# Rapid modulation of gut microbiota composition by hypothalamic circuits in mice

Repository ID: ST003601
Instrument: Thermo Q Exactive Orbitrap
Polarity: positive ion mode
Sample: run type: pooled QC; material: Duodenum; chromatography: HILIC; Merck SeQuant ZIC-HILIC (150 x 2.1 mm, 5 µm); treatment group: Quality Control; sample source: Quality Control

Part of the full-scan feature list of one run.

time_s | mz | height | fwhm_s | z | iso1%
95 | 358.233 | 4.5e5 | 23 | 1 | 16
95 | 443.286 | 4.3e5 | 13 | - | -
95 | 441.307 | 2.9e5 | 13 | - | -
95 | 362.174 | 2.8e5 | 20 | - | -
95 | 401.239 | 2.8e5 | 13 | - | -
95 | 376.222 | 2.2e5 | 16 | - | -
98 | 246.152 | 1.3e6 | 20 | 1 | 12
98 | 302.171 | 7.4e5 | 10 | - | -
98 | 388.254 | 5.5e5 | 13 | - | -
98 | 152.107 | 4.6e5 | 20 | - | -
98 | 344.217 | 3.9e5 | 16 | - | -
98 | 406.233 | 3.5e5 | 10 | - | -
98 | 325.212 | 3.4e5 | 13 | - | -
98 | 401.185 | 3.2e5 | 13 | - | -
98 | 170.117 | 3.1e5 | 16 | - | -
98 | 208.064 | 2.7e5 | 10 | - | -
98 | 802.676 | 2.4e5 | 10 | - | -
98 | 498.328 | 1.9e5 | 13 | - | -
98 | 250.159 | 1.5e5 | 13 | - | -
98 | 299.139 | 1.1e5 | 23 | - | -
98 | 128.107 | 1.0e5 | 59 | - | -
98 | 294.227 | 9.1e4 | 128 | - | -
98 | 274.164 | 6.5e4 | 26 | - | -
101 | 340.085 | 1.5e6 | 13 | - | -
101 | 187.108 | 1.2e6 | 13 | - | -
101 | 139.050 | 1.2e6 | 10 | - | -
101 | 427.291 | 1.2e6 | 13 | - | -
101 | 357.111 | 1.0e6 | 13 | - | -
101 | 404.227 | 6.1e5 | 10 | - | -
101 | 193.159 | 3.7e5 | 20 | - | -
101 | 198.112 | 2.4e5 | 20 | - | -
101 | 230.165 | 2.2e5 | 13 | - | -
101 | 202.107 | 1.8e5 | 20 | - | -
101 | 229.154 | 1.6e5 | 16 | - | -
101 | 445.265 | 1.4e5 | 13 | - | -
101 | 135.117 | 9.6e4 | 30 | - | -
101 | 204.069 | 8.3e4 | 23 | - | -
101 | 455.286 | 6.8e4 | 40 | - | -
101 | 318.173 | 6.7e4 | 20 | - | -
105 | 542.355 | 1.2e6 | 10 | - | -
105 | 417.216 | 1.1e6 | 10 | - | -
105 | 227.175 | 5.1e5 | 17 | - | -
105 | 484.363 | 3.5e5 | 16 | 1 | 28
105 | 348.158 | 2.2e5 | 16 | - | -
105 | 373.221 | 1.9e5 | 13 | - | -
105 | 502.498 | 5.4e4 | 79 | - | -
108 | 154.069 | 1.5e6 | 10 | - | -
108 | 346.197 | 1.2e6 | 13 | - | -
108 | 261.144 | 1.0e6 | 13 | - | -
108 | 376.153 | 9.5e5 | 10 | - | -
108 | 533.325 | 9.4e5 | 33 | - | -
108 | 178.090 | 4.9e5 | 13 | - | -
108 | 432.280 | 3.0e5 | 20 | - | -
108 | 290.117 | 2.6e5 | 13 | - | -
108 | 176.113 | 5.5e4 | 95 | - | -
108 | 103.955 | 5.1e4 | 66 | - | -
108 | 95.056 | 5.0e4 | 102 | - | -
108 | 203.139 | 4.6e4 | 92 | - | -
108 | 137.071 | 3.3e4 | 95 | - | -
111 | 154.050 | 7.0e5 | 13 | - | -
111 | 245.149 | 4.2e5 | 13 | - | -
111 | 482.330 | 3.6e5 | 10 | - | -
111 | 184.097 | 3.4e5 | 16 | - | -
111 | 247.129 | 2.7e5 | 13 | - | -
111 | 227.139 | 2.7e5 | 13 | - | -
111 | 390.235 | 2.7e5 | 13 | - | -
111 | 127.087 | 2.3e5 | 30 | - | -
111 | 326.207 | 1.7e5 | 13 | - | -
111 | 272.131 | 1.6e5 | 16 | - | -
111 | 316.132 | 1.4e5 | 13 | - | -
111 | 102.055 | 1.3e5 | 39 | - | -
111 | 473.297 | 1.2e5 | 26 | - | -
111 | 512.343 | 7.8e4 | 23 | - | -
111 | 214.107 | 7.3e4 | 13 | - | -
111 | 356.217 | 6.2e4 | 33 | - | -
115 | 190.090 | 1.2e6 | 13 | - | -
115 | 286.176 | 7.3e5 | 13 | - | -
115 | 208.064 | 7.2e5 | 10 | - | -
115 | 291.155 | 6.8e5 | 10 | - | -
115 | 360.195 | 6.5e5 | 13 | - | -
115 | 316.186 | 5.6e5 | 16 | - | -
115 | 176.038 | 4.9e5 | 13 | - | -
115 | 114.055 | 4.4e5 | 10 | - | -
115 | 234.185 | 3.2e5 | 13 | - | -
115 | 358.197 | 2.8e5 | 16 | - | -
115 | 277.122 | 2.5e5 | 16 | - | -
115 | 154.062 | 2.5e5 | 13 | - | -
115 | 415.255 | 2.3e5 | 30 | - | -
115 | 130.061 | 2.3e5 | 13 | - | -
115 | 290.142 | 2.2e5 | 16 | - | -
115 | 401.239 | 1.9e5 | 13 | - | -
115 | 469.302 | 1.8e5 | 26 | - | -
115 | 431.232 | 1.6e5 | 13 | - | -
115 | 444.222 | 1.5e5 | 13 | - | -
115 | 218.121 | 1.5e5 | 23 | - | -
115 | 185.092 | 1.5e5 | 13 | - | -
115 | 390.169 | 1.3e5 | 20 | - | -
115 | 230.102 | 1.2e5 | 10 | - | -
115 | 501.291 | 1.1e5 | 13 | - | -
115 | 501.335 | 1.1e5 | 13 | - | -
115 | 459.281 | 1.1e5 | 23 | - | -
115 | 91.058 | 9.8e4 | 26 | - | -
115 | 433.211 | 8.8e4 | 23 | - | -
115 | 267.172 | 6.5e4 | 86 | - | -
115 | 115.063 | 6.2e4 | 86 | - | -
115 | 515.286 | 5.8e4 | 43 | - | -
115 | 419.196 | 5.8e4 | 30 | - | -
115 | 181.097 | 4.7e4 | 20 | - | -
115 | 141.066 | 4.3e4 | 85 | - | -
118 | 300.191 | 1.5e6 | 13 | 1 | 14
118 | 314.207 | 9.3e5 | 13 | 1 | 17
118 | 259.165 | 1.8e5 | 23 | - | -
118 | 413.239 | 1.5e5 | 13 | - | -
118 | 340.223 | 1.4e5 | 13 | - | -
118 | 177.164 | 1.3e5 | 20 | - | -
118 | 476.306 | 1.3e5 | 26 | - | -
118 | 195.174 | 1.3e5 | 16 | - | -
118 | 528.338 | 1.1e5 | 10 | - | -
118 | 229.118 | 7.1e4 | 26 | - | -
121 | 417.234 | 5.1e5 | 13 | - | -
121 | 344.218 | 4.0e5 | 13 | - | -
121 | 173.128 | 2.6e5 | 16 | - | -
121 | 172.097 | 1.6e5 | 23 | - | -
121 | 328.186 | 1.2e5 | 39 | - | -
121 | 166.123 | 9.9e4 | 20 | - | -
121 | 526.269 | 9.6e4 | 13 | - | -
121 | 555.350 | 8.0e4 | 23 | - | -
121 | 182.118 | 5.9e4 | 20 | - | -
121 | 180.081 | 5.3e4 | 20 | - | -
124 | 844.686 | 1.0e6 | 13 | 1 | 54
124 | 298.096 | 8.7e5 | 10 | - | -
124 | 425.239 | 6.5e5 | 13 | 1 | 21
124 | 497.358 | 5.5e5 | 13 | - | -
124 | 334.143 | 3.6e5 | 13 | - | -
124 | 123.085 | 3.5e5 | 20 | - | -
124 | 480.331 | 3.0e5 | 13 | 1 | 29
124 | 190.107 | 2.9e5 | 26 | - | -
124 | 332.163 | 2.9e5 | 16 | - | -
124 | 185.128 | 2.8e5 | 13 | - | -
124 | 472.222 | 2.7e5 | 26 | 1 | 27
124 | 155.118 | 2.1e5 | 43 | - | -
124 | 213.123 | 2.1e5 | 20 | - | -
124 | 170.081 | 1.7e5 | 13 | - | -
124 | 816.655 | 1.6e5 | 13 | - | -
124 | 399.224 | 1.3e5 | 13 | - | -
124 | 842.671 | 8.8e4 | 13 | - | -
124 | 263.106 | 7.9e4 | 36 | - | -
124 | 168.102 | 7.3e4 | 20 | - | -
124 | 85.067 | 4.6e4 | 13 | - | -
124 | 224.128 | 4.0e4 | 33 | - | -
124 | 162.112 | 3.2e4 | 26 | - | -
124 | 147.984 | 2.9e4 | 33 | - | -
128 | 100.076 | 1.4e6 | 92 | - | -
128 | 444.245 | 1.3e6 | 13 | 1 | 20
128 | 669.414 | 9.0e5 | 13 | 1 | 40
128 | 551.286 | 7.9e5 | 13 | - | -
128 | 183.113 | 7.1e5 | 13 | - | -
128 | 461.271 | 5.9e5 | 10 | - | -
128 | 164.074 | 5.7e5 | 13 | - | -
128 | 818.670 | 3.2e5 | 13 | 1 | 52
128 | 790.640 | 2.9e5 | 17 | 1 | 47
128 | 540.426 | 2.8e5 | 17 | - | -
128 | 342.202 | 2.3e5 | 16 | - | -
128 | 441.270 | 2.2e5 | 10 | - | -
128 | 568.457 | 1.9e5 | 16 | - | -
128 | 141.004 | 1.9e5 | 13 | - | -
128 | 595.380 | 1.7e5 | 20 | - | -
128 | 832.686 | 1.2e5 | 13 | 1 | 47
128 | 466.316 | 1.2e5 | 13 | - | -
128 | 159.113 | 9.4e4 | 26 | - | -
128 | 372.212 | 6.1e4 | 26 | - | -
128 | 83.071 | 3.8e4 | 13 | - | -
128 | 112.087 | 2.9e4 | 40 | - | -
128 | 208.119 | 2.7e4 | 20 | - | -
131 | 408.293 | 1.3e6 | 13 | 1 | 26
131 | 291.101 | 1.1e6 | 13 | - | -
131 | 884.543 | 5.9e5 | 13 | 1 | 52
131 | 526.323 | 4.7e5 | 13 | - | -
131 | 762.608 | 3.3e5 | 13 | - | -
131 | 139.112 | 2.4e5 | 17 | - | -
131 | 83.080 | 2.2e5 | 89 | - | -
131 | 389.185 | 2.0e5 | 13 | - | -
131 | 402.169 | 1.9e5 | 10 | - | -
131 | 447.260 | 1.5e5 | 13 | - | -
131 | 364.186 | 1.3e5 | 20 | - | -
131 | 520.332 | 1.0e5 | 20 | - | -
131 | 169.097 | 9.9e4 | 13 | - | -
131 | 167.081 | 5.0e4 | 151 | - | -
134 | 274.139 | 1.3e6 | 13 | - | -
134 | 176.074 | 4.0e5 | 17 | - | -
134 | 597.306 | 3.0e5 | 20 | 1 | 29
134 | 288.155 | 6.7e4 | 20 | - | -
134 | 534.346 | 4.1e4 | 13 | - | -
138 | 141.102 | 3.4e5 | 36 | - | -
138 | 332.181 | 3.2e5 | 20 | - | -
138 | 250.093 | 2.2e5 | 26 | - | -
138 | 329.153 | 1.9e5 | 30 | - | -
138 | 361.197 | 1.3e5 | 13 | - | -
138 | 226.118 | 1.0e5 | 167 | - | -
138 | 246.097 | 8.5e4 | 17 | - | -
